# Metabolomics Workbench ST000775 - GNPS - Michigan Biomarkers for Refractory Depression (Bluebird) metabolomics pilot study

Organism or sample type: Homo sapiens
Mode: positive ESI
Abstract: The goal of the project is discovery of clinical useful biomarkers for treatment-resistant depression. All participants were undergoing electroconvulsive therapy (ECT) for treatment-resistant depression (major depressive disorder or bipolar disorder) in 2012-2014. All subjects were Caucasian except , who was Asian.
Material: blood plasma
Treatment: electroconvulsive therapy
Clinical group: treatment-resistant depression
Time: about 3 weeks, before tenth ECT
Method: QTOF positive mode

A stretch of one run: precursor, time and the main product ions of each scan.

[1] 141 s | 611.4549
594.5157(0.026)|594.4836(0.144)|576.4747(0.101)|576.4466(0.047)|569.4561(0.045)|565.4408(0.014)|558.4651(0.069)|551.4360(0.803)|551.2589(0.016)|540.4402(0.017)|524.3748(0.046)|524.3577(0.014)|509.2355(0.014)|491.2379(0.084)|491.2105(0.019)|490.2258(0.053)|489.2470(0.020)|489.2269(0.018)|464.3557(0.013)|453.1847(0.019)|417.3011(0.021)|417.2080(0.027)|404.3653(0.035)|355.2487(0.017)|355.2181(0.067)|355.2023(0.019)|354.2399(0.017)|313.2053(0.140)|298.2494(0.013)|297.2431(0.018)|296.2116(0.015)|295.1956(1.000)|280.2314(0.023)|279.2342(0.047)|232.9781(0.014)|184.0694(0.016)

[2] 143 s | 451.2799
434.1710(0.228)|415.3585(0.268)|415.3211(0.100)|392.2835(0.260)|390.9792(0.032)|389.3707(0.097)|355.2576(0.155)|355.2046(0.031)|352.3298(0.082)|352.3149(0.277)|331.2269(0.030)|330.9303(0.119)|313.2157(0.048)|313.2036(0.087)|295.1938(0.254)|265.1783(0.107)|195.0540(0.137)|195.0374(0.168)|116.9633(0.142)|100.1120(0.131)|83.0868(0.060)|59.0628(1.000)|59.0315(0.050)

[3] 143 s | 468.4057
451.3879(0.350)|451.3630(0.759)|433.4012(0.071)|433.3835(0.279)|433.3669(1.000)|415.3568(0.956)|415.3180(0.046)|414.3539(0.046)|405.3784(0.198)|405.3539(0.114)|397.3434(0.241)|391.3575(0.269)|347.3184(0.085)|335.3015(0.042)|325.2132(0.164)|321.3156(0.020)|307.2255(0.060)|307.1971(0.119)|283.1701(0.414)|271.2374(0.019)|195.0334(0.048)|191.1061(0.016)|184.0703(0.046)|177.1208(0.091)|149.0199(0.014)|133.0838(0.124)|109.1138(0.095)|95.0808(0.033)|89.0613(0.107)|81.0723(0.031)|59.0640(0.073)

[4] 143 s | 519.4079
519.4076(0.678)|502.2242(0.241)|484.3782(0.101)|475.3737(0.125)|463.1942(0.044)|460.2490(0.380)|460.2261(0.074)|459.3258(0.059)|459.2805(0.029)|459.2472(0.029)|459.1996(1.000)|434.1886(0.114)|434.1499(0.174)|433.1643(0.057)|405.2955(0.041)|378.1241(0.013)|378.0898(0.067)|377.0995(0.133)|373.2863(0.053)|355.2325(0.052)|355.2112(0.086)|325.2322(0.049)|322.0433(0.025)|314.2811(0.097)|313.2099(0.024)|301.2150(0.071)|301.1989(0.048)|295.1962(0.226)|268.1437(0.045)|262.9835(0.056)|239.1665(0.074)|195.0395(0.240)|147.0178(0.025)|104.9955(0.040)|104.1080(0.056)|59.0656(0.016)

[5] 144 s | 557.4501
540.4177(0.085)|540.1946(0.283)|539.3061(0.085)|498.3320(0.109)|497.3070(0.054)|497.2913(0.081)|497.2357(0.181)|497.2087(0.244)|473.1423(0.106)|455.2154(0.346)|453.2302(0.181)|453.2138(0.078)|441.1714(0.077)|437.2179(0.221)|437.1898(0.102)|429.2621(0.076)|378.1008(0.095)|363.3179(0.070)|363.2641(0.186)|358.0726(0.138)|301.2080(1.000)|301.1273(0.085)|281.0555(0.102)|261.1249(0.020)|217.0134(0.197)|195.0349(0.150)|177.1158(0.016)|133.0814(0.155)

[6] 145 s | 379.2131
371.3461(0.023)|370.1979(0.045)|362.3172(0.067)|319.2092(0.021)|318.9634(0.084)|280.1371(0.059)|280.1038(0.219)|280.0930(0.274)|279.0882(0.322)|275.0732(0.103)|261.1568(0.057)|258.9736(0.088)|258.9621(0.285)|258.9399(0.056)|257.0033(0.131)|256.9702(0.187)|249.0579(0.954)|232.9912(0.018)|232.9759(0.125)|217.0186(0.701)|214.9577(1.000)|210.8580(0.051)|201.0476(0.111)|172.9483(0.103)|154.9368(0.034)|149.0238(0.621)|148.8872(0.014)|140.1597(0.055)|113.1372(0.025)|101.1149(0.012)|98.9791(0.012)|59.0663(0.105)

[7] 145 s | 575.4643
575.4646(1.000)|557.4481(0.316)|557.4266(0.073)|557.3849(0.049)|546.3652(0.513)|546.3428(0.200)|539.4341(0.072)|515.3398(0.164)|515.2437(0.093)|515.2052(0.164)|487.2986(0.095)|487.2806(0.045)|487.2653(0.076)|455.1734(0.088)|453.1960(0.131)|447.3798(0.065)|417.3780(0.189)|411.1970(0.104)|411.1758(0.129)|411.1555(0.049)|411.0424(0.083)|403.3574(0.062)|403.1930(0.062)|400.0521(0.082)|389.3443(0.162)|279.2383(0.034)|279.2269(0.115)|217.0198(0.045)|195.0380(0.235)|185.1306(0.042)|185.0809(0.084)|184.0753(0.354)|173.1460(0.027)|104.1056(0.135)|59.0659(0.050)|59.0594(0.045)

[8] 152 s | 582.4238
582.4245(0.106)|524.3731(1.000)|506.3624(0.076)|184.0739(0.123)|104.1076(0.029)

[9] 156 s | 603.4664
603.4662(0.776)|543.3306(0.017)|543.2319(0.068)|542.2313(0.018)|483.1989(0.036)|437.2011(0.016)|434.1549(0.030)|409.2936(0.014)|409.2437(0.013)|395.1839(0.017)|339.2477(0.011)|339.2179(0.090)|321.2108(1.000)|320.1919(0.013)|238.9991(0.026)|195.0345(0.017)|100.1127(0.011)

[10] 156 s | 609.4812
592.4734(0.072)|592.4552(0.011)|592.4340(0.017)|574.4581(0.041)|574.4368(0.021)|565.2410(0.028)|551.3902(0.371)|550.3891(0.016)|550.3695(0.047)|549.3774(0.055)|549.3569(0.015)|549.3013(0.027)|549.2673(0.022)|549.2196(0.078)|549.1955(0.016)|549.1766(0.011)|547.3713(0.011)|533.3694(0.027)|527.2657(0.011)|522.3594(0.016)|507.3361(0.021)|490.3466(0.021)|489.3328(0.026)|489.2338(0.060)|467.1944(0.015)|425.3852(0.014)|424.3539(0.019)|415.2109(0.867)|327.2573(0.046)|327.2289(1.000)|303.0881(0.039)|301.1410(0.027)|232.9790(0.029)|195.0342(0.048)|185.1338(0.013)|184.0708(0.071)

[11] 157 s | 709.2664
709.2677(1.000)|651.4608(0.019)|649.4587(0.014)|649.3375(0.033)|649.1584(0.009)|526.3717(0.017)|515.3721(0.029)|515.2648(0.013)|445.0252(0.162)|427.0117(0.913)|418.0368(0.015)|411.0428(0.038)|401.2078(0.015)|366.9590(0.011)|324.9062(0.133)|232.9915(0.015)|146.8702(0.018)

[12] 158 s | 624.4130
624.4155(1.000)|607.4961(0.017)|607.4559(0.052)|607.3170(0.025)|589.4935(0.044)|589.4748(0.029)|571.4683(0.033)|565.2447(0.045)|564.3445(0.038)|564.2676(0.045)|564.1888(0.051)|562.3450(0.035)|562.3206(0.052)|562.2053(0.019)|553.4633(0.021)|525.3719(0.065)|524.3784(0.018)|524.3503(0.027)|522.2550(0.011)|520.2665(0.032)|520.1829(0.016)|506.3046(0.013)|506.2880(0.011)|504.3233(0.018)|504.2830(0.022)|504.2474(0.054)|504.2186(0.025)|503.2598(0.011)|431.3677(0.031)|430.2340(0.010)|372.0539(0.042)|371.0802(0.012)|232.9931(0.015)|185.0702(0.016)|184.0789(0.018)|59.0626(0.240)

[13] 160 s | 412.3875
412.3907(1.000)|395.3944(0.036)|395.2504(0.084)|377.3300(0.157)|377.2300(0.071)|352.0390(0.125)|349.3123(0.045)|329.3225(0.022)|310.2062(0.011)|293.0070(0.264)|250.9935(0.077)|232.9833(0.297)|218.0209(0.537)|217.0173(0.521)|151.0357(0.060)|149.0210(0.067)|148.8866(0.015)|146.8727(0.049)|100.1115(0.310)|88.0779(0.011)|83.0862(0.015)|81.0694(0.027)|59.0633(0.626)|55.0642(0.013)

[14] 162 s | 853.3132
853.3138(1.000)|793.3238(0.007)|793.2731(0.008)|793.2161(0.015)|735.2794(0.014)|659.2836(0.619)|217.0178(0.261)

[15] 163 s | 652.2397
635.2987(0.416)|592.4994(0.804)|581.2204(0.100)|579.2037(0.397)|470.2065(0.179)|309.2776(0.436)|185.0772(0.056)|184.0744(1.000)|124.9989(0.138)

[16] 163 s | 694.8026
694.7934(0.125)|693.1746(0.048)|693.1367(0.082)|693.1140(0.031)|686.7957(0.031)|686.2980(0.174)|677.5386(0.014)|665.2879(0.014)|656.2869(0.074)|656.2648(0.091)|638.3035(0.020)|637.3406(0.030)|637.3091(0.326)|636.4543(0.020)|635.4844(0.013)|634.4406(0.106)|628.2437(0.013)|582.2399(0.025)|581.2514(0.147)|581.2288(0.043)|579.5391(1.000)|525.1811(0.060)|469.1238(0.023)|407.2474(0.016)|379.2411(0.010)|253.2594(0.015)|184.0677(0.025)|100.1108(0.034)|59.0628(0.729)

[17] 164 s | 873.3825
660.3046(0.025)|659.2743(0.034)|581.2493(0.032)|237.0826(1.000)|236.1734(0.020)|235.0816(0.020)|195.0368(0.301)|116.9704(0.014)

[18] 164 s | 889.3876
889.3915(0.273)|831.3032(0.028)|829.2369(0.011)|695.3622(0.331)|660.2859(0.011)|659.2968(0.015)|637.3251(0.018)|253.0899(1.000)|195.0352(0.294)|59.0626(0.054)

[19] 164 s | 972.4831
972.4820(0.160)|655.3442(0.013)|654.3292(0.251)|638.3078(0.031)|637.3052(1.000)|581.2424(0.165)|525.1819(0.028)

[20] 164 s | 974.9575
974.9617(0.417)|966.4904(0.019)|966.4360(0.036)|660.2817(0.044)|659.2827(0.731)|655.3282(0.031)|654.3346(0.194)|641.3183(0.017)|640.3382(0.013)|640.2975(0.015)|639.3387(0.014)|639.3162(0.038)|639.2941(0.024)|638.3060(0.099)|637.3018(1.000)|637.1898(0.017)|582.2438(0.029)|581.2360(0.180)|525.1804(0.037)

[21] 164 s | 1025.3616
1025.3610(0.066)|831.3271(0.044)|675.2886(0.089)|659.2794(0.058)|637.2943(0.043)|389.0629(1.000)|371.0548(0.541)|369.8780(0.015)|195.0363(0.515)|116.9702(0.050)

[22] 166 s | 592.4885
575.4656(0.758)|557.4573(1.000)|539.4475(0.172)|534.3513(0.021)|521.4363(0.087)|487.3792(0.016)|475.3788(0.081)|461.3849(0.014)|461.3516(0.026)|449.3892(0.016)|449.3582(0.016)|447.3449(0.016)|445.3265(0.022)|441.3730(0.017)|435.3501(0.015)|425.3457(0.013)|413.3431(0.021)|403.3586(0.243)|401.3326(0.015)|389.3420(0.104)|387.3529(0.023)|371.3328(0.015)|319.2654(0.026)|305.2480(0.022)|293.2418(0.015)|291.2290(0.057)|279.2328(0.075)|265.2173(0.033)|261.2234(0.015)|217.1965(0.020)|184.0735(0.075)|171.0995(0.029)|161.1344(0.018)|155.1063(0.016)|149.1321(0.014)|81.0708(0.015)

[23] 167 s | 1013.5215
974.9440(0.031)|953.5446(0.031)|953.3224(0.022)|953.2897(0.019)|951.2440(0.019)|911.2751(0.024)|893.2714(0.120)|841.3471(0.012)|737.3931(0.022)|736.4117(0.787)|734.0366(0.016)|695.3811(0.095)|695.3478(0.133)|660.2988(0.041)|659.2837(0.127)|655.3383(0.031)|654.3626(0.013)|654.3268(0.250)|638.2969(0.034)|637.3058(1.000)|625.1848(0.015)|581.2482(0.113)|581.2192(0.025)|525.1532(0.016)|377.3171(0.076)|377.1509(0.012)|376.3452(0.026)|376.3280(0.022)|100.1142(0.024)

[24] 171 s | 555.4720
555.4708(1.000)|520.1352(0.032)|497.3419(0.010)|497.3185(0.015)|497.2940(0.016)|497.2703(0.019)|495.2375(0.016)|473.2082(0.013)|451.2726(0.016)|451.2246(0.014)|435.3237(0.013)|435.1854(0.017)|435.0073(0.015)|391.2414(0.011)|372.1029(0.234)|371.1024(0.076)|361.2380(0.018)|356.0732(0.158)|355.0705(0.078)|342.0146(0.012)|341.0262(0.020)|319.1820(0.021)|298.0839(0.026)|297.0831(0.019)|282.0509(0.049)|281.0615(0.010)|281.0465(0.026)|268.0012(0.033)|266.9996(0.027)|224.0654(0.041)|223.0618(0.048)|208.0367(0.013)|207.0370(0.017)|195.0375(0.017)|100.1117(0.011)|59.0632(0.175)

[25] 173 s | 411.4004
394.2354(0.028)|351.0632(0.018)|311.0130(0.011)|293.0081(0.056)|250.9896(0.010)|232.9810(0.055)|217.0188(1.000)|168.0456(0.013)|150.0294(0.050)|149.0235(0.103)|115.0755(0.013)|59.0627(0.056)

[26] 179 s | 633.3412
633.3439(1.000)|631.5220(0.005)|631.2189(0.010)|616.1752(0.190)|616.1357(0.005)|597.2852(0.015)|573.4177(0.015)|573.3400(0.015)|573.1525(0.020)|571.1871(0.052)|498.1688(0.009)|498.1455(0.028)|492.3552(0.009)|491.2120(0.009)|491.1913(0.023)|369.3516(0.008)|335.1921(0.011)|299.1402(0.043)|241.1269(0.006)|59.0628(0.101)

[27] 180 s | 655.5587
655.5628(0.273)|640.0717(0.012)|638.3054(1.000)|637.2943(0.015)|582.2955(0.014)|582.2450(0.339)|581.2510(0.037)|526.1869(0.068)|526.1664(0.013)|525.1797(0.027)|470.1160(0.013)|462.3591(0.019)|444.3458(0.075)|394.0915(0.011)|393.0884(0.014)|337.0266(0.013)|59.0627(0.041)

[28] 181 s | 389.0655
389.0683(0.073)|371.0543(0.185)|329.0073(0.017)|195.0356(1.000)|152.9885(0.019)|134.9780(0.047)|116.9683(0.296)

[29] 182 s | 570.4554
570.4605(0.244)|553.4807(0.011)|553.4342(0.020)|553.3699(0.066)|535.4653(0.013)|517.4578(0.027)|517.3486(0.104)|499.4647(0.011)|499.3253(0.014)|473.3650(0.010)|443.3535(0.027)|442.3430(0.028)|419.3502(0.029)|415.3734(0.012)|401.3434(0.058)|377.3413(1.000)|371.2293(0.070)|159.0294(0.012)|133.0887(0.018)|89.0605(0.015)

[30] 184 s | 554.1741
554.1766(0.204)|537.1455(0.091)|519.1414(0.024)|445.1135(0.022)|429.0937(0.041)|415.0461(0.028)|371.1017(1.000)|371.0699(0.012)|355.0700(0.785)|353.9388(0.017)|341.0162(0.018)|339.0258(0.019)|299.0669(0.013)|297.0844(0.073)|281.0525(0.261)|268.9773(0.010)|266.9991(0.182)|265.0189(0.010)|225.0456(0.028)|223.0630(0.288)|207.0308(0.092)|73.0475(0.030)

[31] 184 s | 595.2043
595.2115(0.715)|578.5193(0.040)|578.4918(0.338)|577.5080(0.027)|577.4863(0.084)|560.4783(1.000)|559.4722(0.135)|559.4333(0.026)|542.4618(0.448)|541.4694(0.065)|541.4509(0.056)|524.4664(0.055)|524.4357(0.169)|523.4577(0.051)|514.4647(0.063)|478.4380(0.085)|458.0011(0.036)|457.3414(0.024)|450.3464(0.039)|414.9472(0.045)|411.3506(0.034)|406.3801(0.034)|405.3849(0.071)|401.3578(0.044)|401.1862(0.241)|392.3578(0.223)|391.3548(0.117)|297.2390(0.038)|281.2594(0.037)|279.2284(0.086)|199.1514(0.023)|195.0345(0.036)|185.1174(0.023)|146.1115(0.027)|81.0717(0.025)|59.0622(0.349)

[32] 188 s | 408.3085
408.3087(1.000)|406.2910(0.394)|391.3528(0.067)|391.3323(0.128)|391.2778(0.061)|362.3187(0.096)|362.2979(0.079)|355.2994(0.042)|334.3106(0.144)|309.0232(0.039)|285.8663(0.028)|283.0492(0.038)|279.1634(0.038)|266.1695(0.437)|250.1766(0.838)|248.1591(0.066)|236.1681(0.108)|222.1869(0.061)|221.1752(0.697)|220.1640(0.096)|214.1284(0.033)|206.1448(0.048)|195.1297(0.148)|195.1183(0.066)|195.0352(0.031)|179.1362(0.038)|178.1219(0.116)|167.0402(0.044)|150.0844(0.031)|149.0243(0.179)|133.0864(0.029)|108.0427(0.029)|94.0299(0.046)|89.0594(0.037)|81.0189(0.177)|59.0634(0.047)

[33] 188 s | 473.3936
473.3964(0.815)|352.9251(0.149)|279.0953(0.630)|279.0806(0.291)|237.0992(0.092)|237.0818(0.336)|228.1953(0.060)|195.0347(1.000)|116.9681(0.150)|88.0911(0.075)|88.0756(0.530)

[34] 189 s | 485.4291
485.4224(1.000)|406.1957(0.108)|386.3096(0.053)|267.1496(0.044)|173.0015(0.035)|116.9658(0.029)|100.1124(0.672)|55.0544(0.030)

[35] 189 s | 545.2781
545.2827(0.380)|527.4933(0.021)|435.1733(1.000)|425.0287(0.025)|379.1083(0.087)|305.0540(0.011)|272.0542(0.015)|240.0848(0.029)|229.0051(0.424)|183.0610(0.013)|183.0412(0.085)|165.0307(0.022)|152.9848(0.036)|131.0304(0.028)|91.0551(0.032)

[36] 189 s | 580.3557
562.4764(0.044)|562.4547(0.029)|545.4760(0.087)|539.2213(0.014)|195.0359(1.000)|134.9795(0.040)|116.9679(0.096)

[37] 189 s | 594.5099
577.4777(0.588)|576.5055(0.015)|559.4737(1.000)|559.4196(0.015)|541.5005(0.034)|541.4835(0.026)|541.4650(0.136)|541.4364(0.041)|531.4871(0.015)|523.4699(0.015)|523.4485(0.102)|523.4314(0.015)|489.3938(0.053)|477.3981(0.178)|449.3663(0.071)|447.3705(0.027)|447.3357(0.061)|435.3580(0.040)|435.3386(0.023)|433.3395(0.020)|411.3175(0.026)|405.3787(0.073)|391.3546(0.098)|377.2880(0.019)|325.3094(0.052)|307.2691(0.023)|279.2329(0.064)|265.2108(0.021)|245.2314(0.020)|209.1577(0.019)|195.1614(0.018)|184.0696(0.033)|123.1212(0.018)|104.1080(0.023)|100.1108(0.016)|95.0900(0.044)

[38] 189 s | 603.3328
603.3314(1.000)|545.3145(0.013)|545.2808(0.051)|545.1459(0.057)|545.1148(0.089)|543.3454(0.038)|497.2414(0.037)|435.1850(0.023)|435.1748(0.165)|323.2834(0.049)|272.0670(0.036)|240.0936(0.008)|240.0826(0.051)|229.0083(0.033)|195.0411(0.031)|183.0413(0.022)|91.0546(0.028)|59.0626(0.061)

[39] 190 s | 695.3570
693.1447(0.084)|657.4045(0.082)|637.4176(0.080)|635.4536(0.794)|635.4227(0.281)|580.5739(0.230)|580.5370(1.000)|59.0627(0.317)

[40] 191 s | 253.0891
253.0898(0.161)|236.1708(0.015)|195.0360(1.000)|152.9887(0.033)|134.9791(0.052)|116.9681(0.663)|114.9532(0.030)|88.9375(0.037)|59.0628(0.406)
